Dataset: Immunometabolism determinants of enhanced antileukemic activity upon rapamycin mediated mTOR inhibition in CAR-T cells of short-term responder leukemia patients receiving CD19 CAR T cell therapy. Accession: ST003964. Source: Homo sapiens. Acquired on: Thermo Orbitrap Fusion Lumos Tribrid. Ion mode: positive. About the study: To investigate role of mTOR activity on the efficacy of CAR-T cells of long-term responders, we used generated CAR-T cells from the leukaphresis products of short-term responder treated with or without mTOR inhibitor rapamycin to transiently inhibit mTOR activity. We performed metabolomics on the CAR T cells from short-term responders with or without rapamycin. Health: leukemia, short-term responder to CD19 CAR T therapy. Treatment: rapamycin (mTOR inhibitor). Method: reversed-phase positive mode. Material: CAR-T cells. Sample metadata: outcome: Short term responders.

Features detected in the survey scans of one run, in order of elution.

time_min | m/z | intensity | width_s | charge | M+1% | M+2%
13.75 | 511.2892 | 2.9e5 | 17 | - | - | -
13.75 | 337.2738 | 2.7e5 | 5 | - | - | -
13.76 | 283.2268 | 6.7e5 | 15 | - | - | -
13.76 | 474.3063 | 3.6e5 | 9 | - | - | -
13.76 | 165.1638 | 3.5e5 | 16 | - | - | -
13.76 | 585.2884 | 2.8e5 | 17 | - | - | -
13.76 | 138.0994 | 2.7e5 | 4 | - | - | -
13.77 | 265.2163 | 9.8e5 | 14 | - | - | -
13.77 | 300.2537 | 6.9e5 | 8 | - | - | -
13.77 | 430.3893 | 5.9e5 | 5 | - | - | -
13.77 | 111.5218 | 5.8e5 | 12 | - | - | -
13.77 | 358.2224 | 3.7e5 | 25 | - | - | -
13.77 | 244.1544 | 3.4e5 | 7 | - | - | -
13.78 | 525.3042 | 5.3e5 | 52 | - | - | -
13.78 | 453.2837 | 3.2e5 | 5 | - | - | -
13.78 | 259.1903 | 3.1e5 | 2 | - | - | -
13.79 | 339.2528 | 4.7e5 | 18 | - | - | -
13.79 | 444.2287 | 3.2e5 | 10 | - | - | -
13.79 | 163.1481 | 3.0e5 | 4 | - | - | -
13.79 | 211.0965 | 2.8e5 | 4 | - | - | -
13.80 | 423.1993 | 5.2e5 | 132 | - | - | -
13.81 | 382.3164 | 1.2e6 | 4 | - | - | -
13.81 | 330.1912 | 3.7e5 | 38 | - | - | -
13.81 | 253.2163 | 3.3e5 | 4 | - | - | -
13.81 | 415.2320 | 3.0e5 | 6 | - | - | -
13.81 | 591.2987 | 2.7e5 | 6 | - | - | -
13.82 | 116.0526 | 9.8e5 | 130 | - | - | -
13.82 | 103.0753 | 4.8e5 | 2 | - | - | -
13.82 | 137.0597 | 3.2e5 | 5 | - | - | -
13.82 | 153.1274 | 3.1e5 | 18 | - | - | -
13.82 | 532.3121 | 3.1e5 | 4 | - | - | -
13.82 | 313.2011 | 2.9e5 | 6 | - | - | -
13.82 | 469.2785 | 2.9e5 | 10 | - | - | -
13.83 | 688.3459 | 1.1e6 | 5 | 1 | 38 | -
13.83 | 312.3628 | 9.2e5 | 4 | - | - | -
13.83 | 344.2431 | 3.7e5 | 41 | - | - | -
13.83 | 328.2484 | 3.0e5 | 5 | - | - | -
13.83 | 346.1859 | 2.7e5 | 7 | - | - | -
13.83 | 388.2693 | 2.7e5 | 12 | - | - | -
13.84 | 384.2956 | 8.4e5 | 4 | - | - | -
13.84 | 529.2620 | 5.4e5 | 171 | - | - | -
13.84 | 351.2528 | 4.9e5 | 50 | - | - | -
13.84 | 400.3787 | 3.9e5 | 4 | - | - | -
13.84 | 221.1173 | 3.8e5 | 10 | - | - | -
13.84 | 776.2321 | 3.6e5 | 25 | - | - | -
13.84 | 523.3253 | 3.6e5 | 7 | - | - | -
13.84 | 384.3109 | 3.5e5 | 17 | - | - | -
13.84 | 787.6686 | 3.3e5 | 20 | - | - | -
13.85 | 539.2829 | 5.3e5 | 81 | - | - | -
13.85 | 374.2900 | 3.5e5 | 37 | - | - | -
13.85 | 421.2210 | 3.2e5 | 8 | - | - | -
13.85 | 457.2045 | 3.2e5 | 20 | - | - | -
13.85 | 451.2308 | 3.1e5 | 18 | - | - | -
13.85 | 444.2961 | 2.8e5 | 4 | - | - | -
13.86 | 353.2687 | 7.4e5 | 9 | - | - | -
13.86 | 111.5215 | 5.6e5 | 2 | - | - | -
13.86 | 465.2838 | 4.6e5 | 76 | - | - | -
13.86 | 418.2803 | 3.4e5 | 25 | - | - | -
13.86 | 286.1651 | 3.3e5 | 15 | - | - | -
13.86 | 827.5990 | 3.2e5 | 9 | - | - | -
13.87 | 655.3670 | 3.4e5 | 6 | - | - | -
13.87 | 199.0965 | 3.4e5 | 5 | - | - | -
13.87 | 374.2537 | 3.2e5 | 10 | - | - | -
13.87 | 381.2628 | 3.2e5 | 30 | - | - | -
13.87 | 525.2675 | 3.0e5 | 32 | - | - | -
13.87 | 673.3779 | 3.0e5 | 5 | - | - | -
13.88 | 732.5473 | 1.1e6 | 6 | 1 | 41 | -
13.88 | 299.0620 | 6.9e5 | 4 | - | - | -
13.88 | 224.0634 | 3.3e5 | 2 | - | - | -
13.89 | 297.0828 | 1.9e6 | 4 | - | - | -
13.89 | 494.2069 | 1.7e6 | 4 | - | - | -
13.89 | 248.0590 | 3.4e5 | 2 | - | - | -
13.89 | 365.2681 | 2.8e5 | 5 | - | - | -
13.90 | 369.3515 | 8.6e5 | 36 | - | - | -
13.90 | 453.2839 | 3.4e5 | 4 | - | - | -
13.90 | 376.1966 | 3.3e5 | 8 | - | - | -
13.90 | 321.1684 | 3.3e5 | 30 | - | - | -
13.91 | 242.2017 | 1.1e6 | 49 | - | - | -
13.91 | 599.3406 | 4.8e5 | 55 | - | - | -
13.91 | 499.1624 | 4.7e5 | 4 | - | - | -
13.91 | 523.2885 | 4.5e5 | 79 | - | - | -
13.91 | 145.1012 | 3.4e5 | 18 | - | - | -
13.92 | 241.1781 | 6.1e5 | 4 | - | - | -
13.92 | 405.2626 | 3.6e5 | 9 | - | - | -
13.92 | 165.1274 | 3.2e5 | 12 | - | - | -
13.92 | 304.2121 | 2.8e5 | 16 | - | - | -
13.93 | 236.2223 | 2.0e6 | 4 | - | - | -
13.93 | 509.3098 | 3.4e5 | 37 | - | - | -
13.93 | 363.2516 | 3.4e5 | 12 | - | - | -
13.93 | 448.2907 | 3.3e5 | 6 | - | - | -
13.93 | 475.2148 | 2.9e5 | 11 | - | - | -
13.94 | 423.2742 | 4.0e5 | 36 | - | - | -
13.94 | 479.2630 | 3.8e5 | 5 | - | - | -
13.94 | 153.1274 | 3.7e5 | 8 | - | - | -
13.94 | 664.4573 | 3.4e5 | 5 | - | - | -
13.94 | 100.0127 | 2.8e5 | 4 | - | - | -
13.94 | 147.9837 | 2.7e5 | 5 | - | - | -
13.95 | 383.2792 | 5.2e5 | 11 | - | - | -
13.95 | 451.2683 | 4.1e5 | 62 | - | - | -
13.95 | 253.2162 | 2.8e5 | 6 | - | - | -
